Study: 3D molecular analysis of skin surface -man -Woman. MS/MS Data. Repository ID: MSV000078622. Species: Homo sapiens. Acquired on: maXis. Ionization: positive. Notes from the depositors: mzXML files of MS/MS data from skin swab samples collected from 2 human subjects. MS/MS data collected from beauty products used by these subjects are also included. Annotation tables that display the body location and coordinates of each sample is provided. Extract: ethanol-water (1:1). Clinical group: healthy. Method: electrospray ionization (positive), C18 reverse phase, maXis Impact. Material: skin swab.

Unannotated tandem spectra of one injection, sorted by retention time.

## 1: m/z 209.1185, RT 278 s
(207.0663;100),
(197.0899;88),
(123.1169;62),
(196.0853;60),
(136.0842;59),
(173.1381;55),
(209.1176;52),
(129.0001;48),
(149.0487;44),
(169.1183;44),
(201.8599;43),
(163.0983;42),
(121.0607;40),
(135.0784;40)

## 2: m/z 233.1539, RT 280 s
(200.1273;100),
(188.0866;73),
(146.0559;40),
(171.1374;40),
(193.1258;39),
(202.1005;38),
(116.0594;37),
(180.1288;37),
(191.1243;36),
(147.1186;32),
(134.0235;30),
(231.0815;28),
(116.9660;27),
(177.0463;27)

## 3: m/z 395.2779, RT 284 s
(295.2243;100),
(319.9433;80),
(241.1762;77),
(209.1205;73),
(380.2742;73),
(281.1746;71),
(235.1533;69),
(209.0457;64),
(221.1610;64),
(284.0653;63),
(341.2068;63),
(107.0845;61),
(125.0933;61),
(225.1150;61)

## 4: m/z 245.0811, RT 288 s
(245.0783;100),
(99.0720;33),
(120.1078;29),
(223.1425;26),
(178.9766;25),
(187.0508;25),
(230.1414;25),
(186.1427;24),
(139.0746;23),
(203.1571;23),
(191.0569;21),
(226.1882;18),
(243.1459;17),
(203.1315;17)

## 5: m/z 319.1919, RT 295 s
(319.1913;100),
(281.2684;58),
(280.2630;58),
(298.2803;38),
(115.0517;37),
(187.9939;37),
(315.0920;36),
(210.0801;34),
(299.2022;32),
(197.1879;32),
(281.1580;31),
(282.2737;31),
(145.0475;30),
(229.0770;28)

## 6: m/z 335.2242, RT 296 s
(253.0800;100),
(240.0772;95),
(332.6949;94),
(212.9804;84),
(316.1633;84),
(317.2846;81),
(299.6877;76),
(333.1677;74),
(244.9960;73),
(187.1407;69),
(220.9658;69),
(235.7305;69),
(316.2826;69),
(300.1668;66)

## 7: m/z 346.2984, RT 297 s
(346.2954;100),
(227.2024;45),
(240.2368;20),
(228.2049;19),
(112.0761;19),
(136.0774;18),
(344.3259;18),
(256.0970;16),
(95.0856;15),
(193.0457;15),
(325.3308;14),
(251.9890;13),
(312.2281;13),
(241.2320;13)

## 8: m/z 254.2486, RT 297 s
(107.0839;100),
(219.2167;86),
(153.0555;83),
(237.2344;78),
(194.9724;77),
(211.1026;62),
(236.2412;62),
(152.0992;61),
(163.0691;59),
(229.8972;59),
(95.0526;58),
(147.0800;53),
(149.1315;52),
(224.2350;52)

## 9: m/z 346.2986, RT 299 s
(227.2033;100),
(346.2941;72),
(327.2288;17),
(186.2216;16),
(212.0376;16),
(294.2211;14),
(344.1617;14),
(164.1116;13),
(199.9193;13),
(265.2544;13),
(255.2313;13),
(293.2217;12),
(344.2995;12),
(289.1362;11)

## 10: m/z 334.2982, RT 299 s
(334.2944;100),
(317.2793;23),
(315.1415;19),
(214.1002;17),
(148.1270;17),
(311.2601;16),
(325.1475;16),
(198.0776;15),
(157.9695;15),
(160.1180;14),
(149.0100;14),
(249.1096;14),
(271.1013;14),
(111.1216;13)

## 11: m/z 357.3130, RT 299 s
(254.2481;100),
(357.3165;69),
(297.2071;57),
(313.1485;56),
(194.9084;55),
(338.2539;54),
(115.0581;53),
(338.1990;50),
(111.0440;48),
(324.1651;44),
(355.2366;40),
(308.1317;39),
(341.1911;39),
(355.1794;39)

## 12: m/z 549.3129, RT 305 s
(547.3588;100),
(546.2826;28),
(198.9859;28),
(547.2874;26),
(421.7362;25),
(530.3114;25),
(193.0814;23),
(391.2223;23),
(543.1921;23),
(135.0795;22),
(249.1124;22),
(428.2762;22),
(529.3375;22),
(546.3329;21)

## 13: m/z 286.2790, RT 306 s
(268.2624;100),
(240.2404;36),
(234.1135;34),
(213.0903;31),
(241.0740;31),
(247.0811;30),
(202.0493;30),
(215.0533;30),
(275.1268;30),
(201.0502;29),
(249.1627;27),
(171.1014;26),
(192.1754;26),
(106.0797;25)

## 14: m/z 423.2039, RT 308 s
(155.9447;100),
(420.2049;83),
(328.1399;80),
(271.0977;77),
(421.2446;77),
(421.1234;71),
(325.1688;70),
(358.7074;70),
(314.1421;69),
(421.1909;66),
(420.2498;64),
(114.9534;63),
(127.0746;63),
(143.0123;60)

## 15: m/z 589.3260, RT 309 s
(401.2225;100),
(571.3289;72),
(589.3337;49),
(554.3273;45),
(155.0958;41),
(359.7032;41),
(383.2721;38),
(214.0359;36),
(151.1089;35),
(174.1030;35),
(308.1565;35),
(393.1852;35),
(517.2285;35),
(579.7829;35)

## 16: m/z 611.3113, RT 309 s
(609.3434;100),
(609.3198;98),
(608.3146;68),
(92.0590;61),
(325.0539;54),
(123.8422;51),
(235.1378;46),
(555.4973;46),
(149.1021;45),
(141.0931;45),
(383.1630;45),
(129.0520;44),
(279.8477;44),
(288.3005;44)

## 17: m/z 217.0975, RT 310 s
(177.0780;100),
(182.9659;76),
(158.9490;63),
(120.1319;60),
(215.1001;59),
(195.0306;52),
(199.0198;52),
(215.2490;52),
(193.0815;51),
(192.9986;49),
(190.2381;22)

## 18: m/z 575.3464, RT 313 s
(227.1277;100),
(369.2231;75),
(387.2348;75),
(416.2341;61),
(557.3275;61),
(539.3289;55),
(540.3208;52),
(399.2552;46),
(415.2366;46),
(388.2318;43),
(573.3318;42),
(397.2258;41),
(171.0986;38),
(558.3301;33)

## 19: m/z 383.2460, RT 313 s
(381.2611;100),
(253.0732;33),
(144.9465;31),
(334.1406;30),
(278.0459;28),
(308.2087;28),
(353.1764;28),
(286.9266;27),
(114.1247;26),
(135.0760;26),
(226.1281;25),
(183.1379;24),
(201.1449;23),
(331.6822;23)

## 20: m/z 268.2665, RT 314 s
(245.9967;100),
(239.1681;96),
(95.0816;91),
(130.9992;91),
(229.2187;87),
(191.0898;85),
(238.2518;85),
(151.0673;81),
(155.0710;75),
(248.8486;75),
(218.1786;72),
(259.1472;72),
(189.1634;64),
(177.0090;62)

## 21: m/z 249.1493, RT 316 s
(207.1450;100),
(160.0473;77),
(235.1715;70),
(205.1391;65),
(214.1408;65),
(176.9746;64),
(191.1092;64),
(91.8873;59),
(129.8673;54),
(95.0835;51),
(190.1200;51),
(227.0840;45),
(219.2737;38),
(103.8895;36)

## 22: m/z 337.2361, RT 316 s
(337.2372;100),
(335.2227;52),
(292.1655;42),
(249.1436;36),
(297.1057;25),
(283.2071;24),
(245.0027;23),
(298.9816;22),
(283.1134;22),
(319.2173;22),
(303.2537;21),
(327.6571;21),
(169.0872;20),
(318.7197;20)

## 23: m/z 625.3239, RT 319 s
(625.3192;100),
(623.3593;13),
(310.2809;9),
(284.1524;9),
(591.3945;8),
(144.0782;8),
(335.2478;8),
(587.3504;8),
(291.1598;8),
(312.1488;8),
(610.1994;8),
(397.2407;8),
(123.0418;7),
(425.8169;7)

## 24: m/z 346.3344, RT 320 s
(346.3302;100),
(270.0601;24),
(300.1702;23),
(249.0090;20),
(290.0573;18),
(327.1458;17),
(102.0859;17),
(221.0544;17),
(113.0558;17),
(135.0137;16),
(331.2406;15),
(189.9088;15),
(133.0207;14),
(245.1860;14)

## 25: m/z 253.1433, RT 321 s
(253.1420;100),
(170.0125;19),
(214.0943;16),
(251.2045;15),
(114.0888;14),
(185.0203;14),
(139.1214;14),
(165.0026;14),
(207.0793;13),
(214.1234;13),
(229.0529;13),
(215.1264;12),
(184.0146;12),
(235.2449;11)

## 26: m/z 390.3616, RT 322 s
(390.3577;100),
(290.1624;16),
(388.2664;16),
(186.0885;15),
(312.2967;15),
(344.1763;15),
(302.6684;14),
(343.2428;14),
(216.7554;14),
(325.8513;14),
(228.1321;13),
(284.2970;13),
(388.1426;13),
(299.2503;13)

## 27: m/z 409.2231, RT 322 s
(409.2247;100),
(407.2095;24),
(407.2444;19),
(280.1743;16),
(137.0961;14),
(105.0695;13),
(179.1179;13),
(119.9117;13),
(135.0022;13),
(407.1633;12),
(241.0094;12),
(378.1814;12),
(229.0024;12),
(353.9292;12)

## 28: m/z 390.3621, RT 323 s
(390.3570;100),
(236.0085;17),
(132.0973;17),
(309.9516;17),
(309.1672;16),
(278.1558;16),
(310.1548;16),
(284.2330;16),
(388.3934;16),
(140.9988;15),
(297.1846;15),
(173.0988;15),
(357.2482;15),
(372.3174;15)

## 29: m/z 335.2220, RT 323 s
(335.2177;100),
(245.0002;66),
(105.0777;44),
(161.1344;44),
(314.1387;44),
(245.1361;43),
(241.1205;37),
(243.0187;37),
(292.1422;37),
(287.1327;36),
(283.0866;34),
(290.1826;34),
(179.0246;31),
(236.0636;31)

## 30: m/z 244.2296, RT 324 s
(227.1982;100),
(168.0562;39),
(172.0478;37),
(205.0992;33),
(221.7504;30),
(160.1381;29),
(109.0978;28),
(149.0342;27),
(208.0085;26),
(239.2391;25),
(242.2836;25),
(202.0834;24),
(151.0112;23),
(227.1171;23)

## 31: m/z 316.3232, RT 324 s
(316.3199;100),
(246.7748;12),
(187.1243;11),
(314.3207;11),
(152.0205;11),
(106.0490;10),
(172.9732;9),
(174.1294;9),
(268.2661;9),
(115.0367;9),
(227.0991;9),
(233.1585;9),
(311.7693;9),
(135.0041;9)

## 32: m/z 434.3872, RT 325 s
(434.3838;100),
(238.1489;22),
(93.1047;18),
(419.3123;15),
(353.2218;14),
(123.0440;14),
(135.0813;13),
(237.1462;13),
(249.0341;13),
(250.0087;13),
(385.7349;13),
(330.1513;12),
(163.1085;12),
(284.2908;12)

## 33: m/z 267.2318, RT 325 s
(265.1805;100),
(226.7424;50),
(128.9911;45),
(183.2190;42),
(200.0966;42),
(231.2146;39),
(98.9888;38),
(233.1919;37),
(265.1362;37),
(117.0650;36),
(127.0747;35),
(167.8731;35),
(179.0672;35),
(109.0999;33)

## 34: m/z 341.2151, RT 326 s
(308.2957;100),
(341.2126;41),
(278.2820;24),
(339.0999;21),
(202.1059;18),
(339.2476;16),
(236.1003;15),
(286.9810;14),
(231.2176;14),
(306.6877;14),
(335.6563;14),
(307.2666;13),
(318.1907;13),
(288.1454;12)

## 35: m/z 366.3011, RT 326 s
(98.9789;100),
(309.2198;93),
(84.0035;90),
(309.0728;84),
(109.0999;83),
(250.1535;78),
(290.2133;76),
(151.1115;74),
(252.1658;74),
(217.2010;69),
(357.2166;69),
(131.0039;67),
(297.1950;67),
(242.9009;62)

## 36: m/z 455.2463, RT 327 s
(455.2428;100),
(453.2452;14),
(326.1315;14),
(345.6991;14),
(347.9600;13),
(383.7010;13),
(195.0027;12),
(394.0383;12),
(349.8299;12),
(307.1095;12),
(419.2674;12),
(377.7518;11),
(380.2660;11),
(260.2185;11)

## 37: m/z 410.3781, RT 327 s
(410.3741;100),
(338.3478;33),
(348.1271;25),
(288.2095;24),
(178.0460;24),
(294.2755;23),
(311.1405;21),
(302.1734;20),
(295.2391;20),
(342.2515;20),
(307.6713;19),
(348.3239;19),
(151.1115;18),
(212.9891;18)

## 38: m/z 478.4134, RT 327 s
(478.4080;100),
(134.1020;32),
(476.2926;28),
(253.1021;27),
(251.1523;26),
(365.1937;24),
(439.7738;24),
(240.2683;23),
(281.2112;23),
(463.3024;23),
(290.1827;23),
(281.0811;22),
(431.2347;22),
(440.1871;22)

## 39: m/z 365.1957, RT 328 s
(365.1941;100),
(305.1089;54),
(250.1502;36),
(337.1454;34),
(245.9375;33),
(345.2292;32),
(363.1796;31),
(363.2564;31),
(209.1233;29),
(161.0889;29),
(347.3105;29),
(115.1285;28),
(135.1062;28),
(197.0144;28)

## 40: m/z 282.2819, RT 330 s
(282.2798;100),
(252.2676;24),
(264.2660;14),
(249.0761;12),
(253.2678;9),
(156.0093;8),
(220.1469;6),
(255.1389;6),
(191.0872;6),
(123.1169;6),
(130.0988;6),
(165.0920;6),
(247.1876;6),
(145.1001;5)

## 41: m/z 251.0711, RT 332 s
(110.0750;100),
(230.0177;95),
(217.1717;87),
(137.1357;86),
(196.1690;73),
(182.1270;65),
(231.1420;60),
(133.1034;56),
(226.1763;56),
(192.1893;48),
(201.2469;46),
(234.8329;46),
(249.1347;27)

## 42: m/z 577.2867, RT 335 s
(311.1276;100),
(312.1304;49),
(575.3088;28),
(575.3694;25),
(277.1797;23),
(526.3619;22),
(155.0112;21),
(121.0695;20),
(307.1558;20),
(245.1423;19),
(398.2423;18),
(563.3633;18),
(217.0983;18),
(337.1016;18)

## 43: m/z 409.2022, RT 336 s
(409.1981;100),
(267.1994;9),
(117.9539;8),
(311.1406;8),
(181.1238;7),
(349.2569;7),
(206.8215;6),
(393.2999;6),
(98.9928;6),
(205.7810;6),
(221.0486;6),
(305.1421;6),
(363.1693;6),
(123.1081;6)

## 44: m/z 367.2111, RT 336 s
(365.2362;100),
(367.2106;76),
(365.1287;42),
(283.1935;40),
(212.1418;39),
(149.0585;37),
(173.1067;37),
(323.1981;37),
(306.1546;36),
(359.7601;36),
(365.1947;33),
(304.1729;32),
(311.1160;31),
(181.0809;31)

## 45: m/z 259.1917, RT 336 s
(210.0569;100),
(183.1032;85),
(208.1747;78),
(109.0666;74),
(224.2409;60),
(211.1342;55),
(241.1731;54),
(160.9450;48),
(257.2350;45),
(201.0238;37),
(200.8743;29)

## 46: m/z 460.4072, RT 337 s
(396.1467;100),
(187.8901;77),
(329.0709;72),
(178.9791;67),
(298.2458;67),
(399.1670;60),
(366.2022;59),
(375.2109;59),
(285.1700;57),
(311.3372;57),
(312.2825;57),
(384.2158;57),
(399.1034;57),
(378.1310;53)

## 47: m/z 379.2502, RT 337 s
(379.2452;100),
(376.6848;30),
(346.7136;25),
(337.2367;24),
(377.2296;24),
(311.1251;23),
(343.2388;23),
(286.2328;21),
(377.1484;21),
(303.1982;20),
(205.0877;18),
(299.0263;17),
(351.0853;17),
(357.9314;17)

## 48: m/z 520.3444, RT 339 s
(184.0740;100),
(520.3423;88),
(517.3148;22),
(337.1197;22),
(517.2665;21),
(124.9987;19),
(131.0015;18),
(498.4908;17),
(356.1414;16),
(225.0373;15),
(420.2295;14),
(185.0712;14),
(99.0462;13),
(431.8506;13)

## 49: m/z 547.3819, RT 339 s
(545.3328;100),
(199.1244;72),
(285.0926;71),
(517.2377;58),
(502.2556;57),
(467.7078;56),
(543.8882;56),
(306.2485;55),
(329.1502;55),
(456.1674;55),
(183.1112;54),
(415.2141;53),
(371.2466;52),
(310.3125;51)

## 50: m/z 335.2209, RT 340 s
(335.2212;100),
(333.2232;25),
(333.1974;19),
(250.1063;16),
(255.1008;16),
(74.9370;16),
(207.0964;15),
(239.1190;14),
(245.2172;13),
(153.0923;13),
(301.1468;12),
(333.2077;12),
(315.2182;12),
(227.1981;11)

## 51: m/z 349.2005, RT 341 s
(349.1973;100),
(139.9350;58),
(301.2574;48),
(259.2122;44),
(289.7354;44),
(140.9965;42),
(249.1629;41),
(281.1412;41),
(327.2503;39),
(235.0922;38),
(189.0158;37),
(333.2359;37),
(213.1402;33),
(330.0139;33)

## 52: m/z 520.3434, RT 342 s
(184.0741;100),
(520.3436;61),
(447.1821;46),
(362.1915;35),
(274.1178;34),
(360.0509;34),
(377.2260;33),
(487.3651;33),
(199.1096;32),
(337.2808;32),
(375.1647;32),
(355.1095;31),
(404.2369;31),
(124.0484;30)

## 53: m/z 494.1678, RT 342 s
(494.1649;100),
(230.0087;31),
(295.1468;31),
(318.6737;31),
(319.1962;30),
(232.0415;29),
(464.3269;29),
(354.1688;29),
(268.9689;28),
(290.1590;28),
(133.0851;27),
(319.2211;27),
(104.1027;26),
(117.0930;26)

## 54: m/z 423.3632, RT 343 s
(320.2953;100),
(321.3000;41),
(421.2470;37),
(113.0198;27),
(153.0897;25),
(234.1835;25),
(375.3263;23),
(376.2290;23),
(123.0771;22),
(420.2865;20),
(247.0248;19),
(361.2865;18),
(145.1048;18),
(244.9303;17)

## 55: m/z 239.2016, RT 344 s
(239.2052;100),
(163.9967;89),
(151.1212;84),
(167.1106;82),
(181.9549;77),
(129.1199;74),
(198.1165;74),
(97.9085;73),
(237.2011;73),
(212.1358;69),
(209.1261;63),
(224.1305;63),
(220.9863;60),
(205.1960;58)

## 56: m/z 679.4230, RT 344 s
(679.4168;100),
(403.1369;45),
(217.1510;43),
(230.1443;42),
(313.1587;42),
(676.5757;41),
(635.3240;40),
(350.2653;39),
(656.2974;39),
(227.1350;38),
(482.1021;38),
(257.3114;38),
(438.2348;38),
(676.4193;38)

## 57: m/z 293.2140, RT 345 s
(160.1318;100),
(237.1166;22),
(175.0682;20),
(161.1394;20),
(238.2795;20),
(138.1303;19),
(160.0272;19),
(158.1170;18),
(276.2173;18),
(123.0837;16),
(142.1212;16),
(222.1476;15),
(223.1287;15),
(265.0176;15)

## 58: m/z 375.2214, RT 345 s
(373.2154;100),
(297.2017;91),
(153.0873;84),
(285.2774;83),
(291.0749;80),
(317.1689;80),
(270.2465;75),
(335.1677;75),
(255.2289;72),
(157.0901;66),
(194.1199;64),
(373.2381;64),
(149.0585;62),
(267.0269;62)

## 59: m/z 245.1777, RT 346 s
(199.1330;100),
(125.0959;63),
(217.1425;51),
(153.0844;25),
(200.1276;25),
(173.9641;24),
(126.0984;23),
(112.9988;23),
(97.1038;22),
(208.1834;22),
(153.1006;22),
(135.0756;19),
(171.1314;19),
(109.0625;18)

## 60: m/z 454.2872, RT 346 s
(454.2869;100),
(255.2323;55),
(392.1563;30),
(227.1233;28),
(320.1464;28),
(315.1239;27),
(452.2105;27),
(305.2083;26),
(437.2985;25),
(103.0596;24),
(173.0780;24),
(307.1516;24),
(199.1266;24),
(244.9680;23)
